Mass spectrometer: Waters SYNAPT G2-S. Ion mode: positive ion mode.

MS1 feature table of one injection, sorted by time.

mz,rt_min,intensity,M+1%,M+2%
389.192,7.00,6.6e2,-,-
126.971,7.00,6.0e2,-,-
163.148,7.08,1.5e3,-,-
277.215,7.08,1.4e3,-,-
469.239,7.08,9.3e2,-,-
325.214,7.08,9.2e2,-,-
483.249,7.08,7.0e2,-,-
279.093,7.14,1.4e3,-,-
301.142,7.14,1.3e3,-,-
166.085,7.14,5.4e2,-,-
525.264,7.14,3.9e2,-,-
337.234,7.22,6.2e2,-,-
335.181,7.22,3.4e2,-,-
285.183,7.28,1.1e3,-,-
191.179,7.28,9.4e2,-,-
471.253,7.28,6.3e2,-,-
281.186,7.28,4.7e2,-,-
526.254,7.28,4.4e2,-,-
201.955,7.28,4.2e2,-,-
487.283,7.28,3.9e2,-,-
489.244,7.33,1.2e3,-,-
495.253,7.33,6.9e2,-,-
165.052,7.33,4.2e2,-,-
195.912,7.33,2.8e2,-,-
161.096,7.33,2.8e2,-,-
203.107,7.41,1.4e3,-,-
203.179,7.41,1.0e3,-,-
343.223,7.41,9.3e2,-,-
289.176,7.41,7.4e2,-,-
285.219,7.41,5.4e2,-,-
518.240,7.41,4.3e2,-,-
240.233,7.41,3.7e2,-,-
165.992,7.47,3.0e2,-,-
323.183,7.47,2.6e2,-,-
137.962,7.47,2.1e2,-,-
101.958,7.47,1.9e2,-,-
259.131,7.55,1.1e3,-,-
117.960,7.55,7.8e2,-,-
531.214,7.55,7.7e2,-,-
537.301,7.55,7.5e2,-,-
405.224,7.55,4.3e2,-,-
237.184,7.55,3.3e2,-,-
359.242,7.55,1.6e2,-,-
505.276,7.61,1.0e3,-,-
493.274,7.61,8.5e2,-,-
194.117,7.61,7.2e2,-,-
133.974,7.61,3.1e2,-,-
237.108,7.61,2.7e2,-,-
119.958,7.61,2.4e2,-,-
141.983,7.69,1.5e3,-,-
153.066,7.69,4.3e2,-,-
491.260,7.69,3.2e2,-,-
143.981,7.69,3.0e2,-,-
158.154,7.69,1.8e2,-,-
350.253,7.74,1.5e3,31,-
487.228,7.74,4.1e2,-,-
293.172,7.74,3.1e2,-,-
133.064,7.80,1.0e3,-,-
443.199,7.80,4.2e2,-,-
132.056,7.80,2.3e2,-,-
118.967,7.80,2.0e2,-,-
152.070,7.80,2.0e2,-,-
159.019,7.88,2.6e2,-,-
167.986,7.88,2.3e2,-,-
259.168,7.88,1.6e2,-,-
135.970,7.88,1.6e2,-,-
268.263,7.94,1.3e3,-,-
285.203,7.94,1.3e3,-,-
102.954,7.94,4.4e2,-,-
112.967,7.94,4.2e2,-,-
251.236,7.94,4.1e2,-,-
101.965,7.94,2.9e2,-,-
233.079,7.94,2.1e2,-,-
345.206,7.94,1.6e2,-,-
277.177,7.94,1.6e2,-,-
335.059,7.94,1.2e2,-,-
171.149,8.02,1.0e3,-,-
126.960,8.02,5.3e2,-,-
282.220,8.02,4.1e2,-,-
236.167,8.02,3.3e2,-,-
141.065,8.02,2.5e2,-,-
253.141,8.02,2.4e2,-,-
125.972,8.02,2.1e2,-,-
134.060,8.02,1.7e2,-,-
371.159,8.02,1.5e2,-,-
141.092,8.02,1.4e2,-,-
126.077,8.07,1.3e2,-,-
245.116,8.15,3.6e2,-,-
466.296,8.15,2.7e2,-,-
110.009,8.15,2.0e2,-,-
436.345,8.15,1.6e2,-,-
137.965,8.15,1.5e2,-,-
367.245,8.21,2.7e2,-,-
248.133,8.21,2.5e2,-,-
331.209,8.21,2.3e2,-,-
172.153,8.21,2.2e2,-,-
216.922,8.21,1.8e2,-,-
145.954,8.21,1.6e2,-,-
241.175,8.26,8.3e2,-,-
140.995,8.26,5.5e2,-,-
257.139,8.26,2.9e2,-,-
510.261,8.26,2.4e2,-,-
311.125,8.26,2.2e2,-,-
209.078,8.26,1.4e2,-,-
135.117,8.26,1.4e2,-,-
304.299,8.34,4.7e2,-,-
116.972,8.34,3.0e2,-,-
467.298,8.34,1.8e2,-,-
218.108,8.34,1.7e2,-,-
402.352,8.34,1.2e2,-,-
445.311,8.40,9.9e2,-,-
125.071,8.40,2.9e2,-,-
140.990,8.40,2.6e2,-,-
313.073,8.40,2.5e2,-,-
235.169,8.48,1.3e3,-,-
124.964,8.48,1.0e3,-,-
187.126,8.48,6.1e2,-,-
143.959,8.48,3.8e2,-,-
243.120,8.48,2.7e2,-,-
211.108,8.48,1.9e2,-,-
120.081,8.48,1.8e2,-,-
331.204,8.48,1.6e2,-,-
145.980,8.48,1.5e2,-,-
110.060,8.48,1.5e2,-,-
118.975,8.48,1.4e2,-,-
167.058,8.48,1.4e2,-,-
210.156,8.48,1.3e2,-,-
100.510,8.53,6.9e2,-,-
488.279,8.53,2.4e2,-,-
240.231,8.53,2.2e2,-,-
315.181,8.53,1.6e2,-,-
165.990,8.61,4.7e2,-,-
385.175,8.61,3.1e2,-,-
246.082,8.61,2.0e2,-,-
163.075,8.61,1.9e2,-,-
395.240,8.67,4.7e2,-,-
174.089,8.67,2.9e2,-,-
138.103,8.67,2.7e2,-,-
108.069,8.67,1.7e2,-,-
287.099,8.67,1.6e2,-,-
140.976,8.67,1.3e2,-,-
215.888,8.73,2.5e2,-,-
213.146,8.73,1.8e2,-,-
135.971,8.73,1.5e2,-,-
508.383,8.73,1.5e2,-,-
221.074,8.73,1.4e2,-,-
317.116,8.81,1.1e3,-,-
149.023,8.81,9.9e2,-,-
199.180,8.81,5.9e2,-,-
277.214,8.81,2.7e2,-,-
105.034,8.81,1.8e2,-,-
334.068,8.86,3.7e2,-,-
156.042,8.86,2.4e2,-,-
280.096,8.86,2.1e2,-,-
161.096,8.86,1.8e2,-,-
100.511,8.94,3.8e2,-,-
157.081,8.94,2.0e2,-,-
203.108,8.94,1.3e2,-,-
228.231,9.00,1.3e3,-,-
327.250,9.00,7.5e2,-,-
215.125,9.00,5.9e2,-,-
265.253,9.00,3.2e2,-,-
295.188,9.00,2.0e2,-,-
313.211,9.08,5.8e2,-,-
291.229,9.08,3.4e2,-,-
237.110,9.08,3.1e2,-,-
363.250,9.13,5.3e2,-,-
282.221,9.13,3.9e2,-,-
619.435,9.13,2.6e2,-,-
123.057,9.13,2.0e2,-,-
126.092,9.13,1.1e2,-,-
237.223,9.19,5.0e2,-,-
253.141,9.19,2.0e2,-,-
177.091,9.19,1.9e2,-,-
341.265,9.27,1.5e3,-,-
228.234,9.27,4.3e2,-,-
132.062,9.27,2.6e2,-,-
305.243,9.27,1.8e2,-,-
164.119,9.27,1.5e2,-,-
531.385,9.27,1.2e2,-,-
385.292,9.32,9.1e2,-,-
350.261,9.32,2.8e2,-,-
210.195,9.32,1.7e2,-,-
308.153,9.32,1.5e2,-,-
109.076,9.39,2.9e2,-,-
242.846,9.39,2.4e2,-,-
134.073,9.39,2.0e2,-,-
229.087,9.45,2.3e2,-,-
293.174,9.45,1.5e2,-,-
152.117,9.45,1.2e2,-,-
327.227,9.51,6.2e2,-,-
371.255,9.51,5.9e2,-,-
361.147,9.51,4.2e2,-,-
487.359,9.51,2.1e2,-,-
165.113,9.51,2.1e2,-,-
429.238,9.51,2.1e2,-,-
256.263,9.59,1.2e3,-,-
575.412,9.59,3.5e2,-,-
332.331,9.59,2.7e2,-,-
210.157,9.59,2.4e2,-,-
285.202,9.59,2.0e2,-,-
326.377,9.59,1.9e2,-,-
216.835,9.59,1.8e2,-,-
139.099,9.59,1.7e2,-,-
163.095,9.59,1.4e2,-,-
664.513,9.59,1.2e2,-,-
179.107,9.59,1.1e2,-,-
282.278,9.64,8.5e2,-,-
443.333,9.64,5.8e2,-,-
136.049,9.64,2.7e2,-,-
271.186,9.64,1.7e2,-,-
333.149,9.64,1.4e2,-,-
185.888,9.64,1.1e2,-,-
162.113,9.72,1.8e2,-,-
125.107,9.78,3.6e2,-,-
246.085,9.78,1.4e2,-,-
369.297,9.86,9.5e2,-,-
313.077,9.86,8.9e2,-,-
215.125,9.86,8.3e2,-,-
261.130,9.86,5.7e2,-,-
273.184,9.86,2.7e2,-,-
162.102,9.86,2.0e2,-,-
187.095,9.86,1.9e2,-,-
136.088,9.86,1.5e2,-,-
413.323,9.91,6.3e2,-,-
158.962,9.91,4.5e2,-,-
171.100,9.91,4.4e2,-,-
252.876,9.91,2.4e2,-,-
112.896,9.91,2.4e2,-,-
335.058,9.91,2.2e2,-,-
166.110,9.91,1.7e2,-,-
215.089,9.91,1.6e2,-,-
258.278,9.91,1.5e2,-,-
150.102,9.97,2.6e2,-,-
253.141,9.97,2.2e2,-,-
268.849,9.97,2.1e2,-,-
273.148,9.97,1.7e2,-,-
209.153,10.04,1.3e3,-,-
257.132,10.04,3.0e2,-,-
161.097,10.04,1.5e2,-,-
143.041,10.04,1.4e2,-,-
268.262,10.04,1.0e2,-,-
156.012,10.09,2.4e2,-,-
780.145,10.09,1.7e2,73,-
308.155,10.09,1.4e2,-,-
184.889,10.17,7.9e2,-,-
291.107,10.17,5.2e2,-,-
200.862,10.17,4.8e2,-,-
125.091,10.17,2.7e2,-,-
121.040,10.17,2.7e2,-,-
320.864,10.17,2.5e2,-,-
327.100,10.17,2.4e2,-,-
157.083,10.17,2.1e2,-,-
177.114,10.17,1.8e2,-,-
295.188,10.17,1.7e2,-,-
427.340,10.17,1.3e2,-,-
311.126,10.23,7.0e2,-,-
354.282,10.23,2.2e2,-,-
313.088,10.23,2.1e2,-,-
220.144,10.23,1.9e2,-,-
315.135,10.23,1.9e2,-,-
218.919,10.23,1.4e2,-,-
758.215,10.23,1.0e2,-,-
122.925,10.31,3.7e2,-,-
114.092,10.31,2.3e2,-,-
267.156,10.31,2.0e2,-,-
343.294,10.31,1.8e2,-,-
582.860,10.31,1.8e2,-,-
329.229,10.31,1.2e2,-,-
261.109,10.36,3.0e2,-,-
175.132,10.36,1.9e2,-,-
779.151,10.36,1.8e2,-,-
230.248,10.42,4.5e2,-,-
105.954,10.42,3.1e2,-,-
301.162,10.42,3.0e2,-,-
243.121,10.42,2.9e2,-,-
152.023,10.42,2.3e2,-,-
141.092,10.42,2.0e2,-,-
159.020,10.42,1.6e2,-,-
285.077,10.42,1.1e2,-,-
152.120,10.42,1.0e2,-,-
524.358,10.50,6.6e2,-,-
268.851,10.50,2.3e2,-,-
162.102,10.50,2.3e2,-,-
166.108,10.50,2.1e2,-,-
355.285,10.50,1.8e2,-,-
326.375,10.50,1.6e2,-,-
221.116,10.55,4.2e2,-,-
123.057,10.55,3.0e2,-,-
352.896,10.55,2.4e2,-,-
189.049,10.55,1.5e2,-,-
111.081,10.55,1.5e2,-,-
248.869,10.55,1.0e2,-,-
359.241,10.63,1.1e3,-,-
219.136,10.63,4.1e2,-,-
111.092,10.63,3.8e2,-,-
137.108,10.63,2.8e2,-,-
233.078,10.63,2.3e2,-,-
368.871,10.63,2.2e2,-,-
514.872,10.63,1.8e2,-,-
557.094,10.63,1.2e2,-,-
293.281,10.63,9.4e1,-,-
393.297,10.69,9.8e2,-,-
337.104,10.69,2.6e2,-,-
301.139,10.69,2.6e2,-,-
210.157,10.69,2.5e2,-,-
247.117,10.69,2.1e2,-,-
132.513,10.69,1.8e2,-,-
347.185,10.69,1.8e2,-,-
323.124,10.77,2.2e2,-,-
405.173,10.77,2.2e2,-,-
193.132,10.77,1.6e2,-,-
553.377,10.82,3.0e2,-,-
227.153,10.82,2.5e2,-,-
429.235,10.82,2.4e2,-,-
377.119,10.82,2.4e2,-,-
248.132,10.82,2.2e2,-,-
332.327,10.82,1.8e2,-,-
343.131,10.82,1.8e2,-,-
179.063,10.87,4.0e2,-,-
158.097,10.87,2.9e2,-,-
161.097,10.87,2.0e2,-,-
702.861,10.87,1.7e2,-,-
176.118,10.87,1.5e2,-,-
175.017,10.87,1.4e2,-,-
216.922,10.92,4.0e2,-,-
271.188,10.92,3.2e2,-,-
237.185,10.92,3.0e2,-,-
148.087,10.92,3.0e2,-,-
294.939,10.92,2.1e2,-,-
194.117,10.92,1.9e2,-,-
582.858,10.92,1.8e2,-,-
452.831,10.92,1.7e2,-,-
245.100,10.98,3.8e2,-,-
236.168,10.98,2.5e2,-,-
165.115,10.98,2.4e2,-,-
130.065,10.98,1.7e2,-,-
431.194,10.98,1.5e2,-,-
498.893,10.98,1.4e2,-,-
135.004,10.98,1.4e2,-,-
277.137,10.98,1.4e2,-,-
351.034,10.98,1.3e2,-,-
402.355,10.98,1.2e2,-,-
335.066,10.98,1.1e2,-,-
132.062,11.02,6.4e2,-,-
582.402,11.02,4.5e2,-,-
251.236,11.02,3.9e2,-,-
268.849,11.02,1.7e2,-,-
341.263,11.02,1.7e2,-,-
173.078,11.08,1.5e3,-,-
249.220,11.08,1.7e2,-,-
156.042,11.08,1.5e2,-,-
157.080,11.14,3.8e2,-,-
343.295,11.14,2.9e2,-,-
313.089,11.14,1.4e2,-,-
174.937,11.20,3.9e2,-,-
441.294,11.20,3.0e2,-,-
718.834,11.20,1.7e2,-,-
384.843,11.20,1.5e2,-,-
136.023,11.20,1.0e2,-,-
430.389,11.20,8.9e1,-,-
174.939,11.28,3.8e2,-,-
136.112,11.28,2.6e2,-,-
331.209,11.28,2.5e2,-,-
213.112,11.28,2.3e2,-,-
133.077,11.28,1.4e2,-,-
650.849,11.28,1.4e2,-,-
283.281,11.28,1.3e2,-,-
110.072,11.33,2.7e2,-,-
237.182,11.33,2.5e2,-,-
341.269,11.33,2.1e2,-,-
265.251,11.33,1.9e2,-,-
566.888,11.33,1.7e2,-,-
257.136,11.41,3.7e2,-,-
315.177,11.41,2.8e2,-,-
151.086,11.41,1.7e2,-,-
159.017,11.41,1.6e2,-,-
243.117,11.47,2.1e2,-,-
215.090,11.47,1.9e2,-,-
436.855,11.47,1.7e2,-,-
154.098,11.47,1.1e2,-,-
158.964,11.54,7.3e2,-,-
231.145,11.54,4.2e2,-,-
146.980,11.54,3.9e2,-,-
355.278,11.54,2.2e2,-,-
290.073,11.54,1.8e2,-,-
107.061,11.54,1.6e2,-,-
335.125,11.54,1.6e2,-,-
164.119,11.54,1.5e2,-,-
114.092,11.54,1.4e2,-,-
776.794,11.54,1.2e2,-,-
320.863,11.54,1.2e2,-,-
310.913,11.60,2.8e2,-,-
350.040,11.60,1.4e2,-,-
530.848,11.60,1.3e2,-,-
285.077,11.60,1.1e2,-,-
223.205,11.63,6.4e2,-,-
334.068,11.63,2.7e2,-,-
367.149,11.63,1.7e2,-,-
273.186,11.63,1.5e2,-,-
